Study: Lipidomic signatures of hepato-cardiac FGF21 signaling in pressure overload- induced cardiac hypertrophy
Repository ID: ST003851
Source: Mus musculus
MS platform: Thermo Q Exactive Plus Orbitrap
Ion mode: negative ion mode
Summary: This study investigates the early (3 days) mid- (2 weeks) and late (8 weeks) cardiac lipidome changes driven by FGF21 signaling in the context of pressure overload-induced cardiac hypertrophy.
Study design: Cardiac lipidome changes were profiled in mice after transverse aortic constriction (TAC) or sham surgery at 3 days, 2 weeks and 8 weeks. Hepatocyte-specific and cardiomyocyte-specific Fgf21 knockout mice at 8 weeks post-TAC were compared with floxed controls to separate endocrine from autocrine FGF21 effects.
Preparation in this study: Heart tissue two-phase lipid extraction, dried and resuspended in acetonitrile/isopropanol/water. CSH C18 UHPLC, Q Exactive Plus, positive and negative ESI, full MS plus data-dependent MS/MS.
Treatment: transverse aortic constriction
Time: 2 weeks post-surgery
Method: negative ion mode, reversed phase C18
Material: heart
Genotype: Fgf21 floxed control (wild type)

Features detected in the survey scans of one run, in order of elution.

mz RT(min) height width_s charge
793.549 8.78 2.1e5 8 -
862.562 8.78 1.5e5 14 -
1456.074 8.78 1.4e5 6 1
559.041 8.78 9.4e4 7 -
235.000 8.78 9.1e4 42 -
513.019 8.78 8.5e4 7 -
609.038 8.78 7.3e4 31 -
776.525 8.78 6.9e4 11 -
627.029 8.78 6.9e4 20 -
471.009 8.78 6.6e4 11 -
718.521 8.80 1.7e5 10 -
819.554 8.80 1.2e5 5 1
371.015 8.80 8.7e4 41 -
862.598 8.80 7.4e4 9 -
267.010 8.80 7.1e4 12 -
890.466 8.81 1.7e5 6 1
907.616 8.81 7.9e4 7 -
268.986 8.81 6.5e4 9 -
829.580 8.81 6.5e4 13 -
893.541 8.82 1.0e5 10 -
577.032 8.82 7.7e4 5 -
575.053 8.82 6.8e4 45 -
718.541 8.84 4.0e5 11 1
1482.091 8.84 3.5e5 8 1
898.461 8.84 3.1e5 13 -
852.450 8.84 1.8e5 5 -
152.995 8.84 9.6e4 5 -
212.997 8.84 9.2e4 4 -
495.028 8.84 8.9e4 8 -
1029.526 8.84 8.8e4 8 -
866.466 8.84 7.6e4 3 -
262.995 8.84 7.5e4 14 -
445.032 8.84 7.5e4 8 -
503.016 8.84 7.2e4 12 -
375.009 8.84 6.8e4 7 -
728.525 8.85 2.1e5 9 1
846.548 8.85 9.3e4 10 -
593.044 8.85 7.5e4 40 -
353.005 8.85 6.8e4 18 -
413.026 8.85 6.8e4 9 -
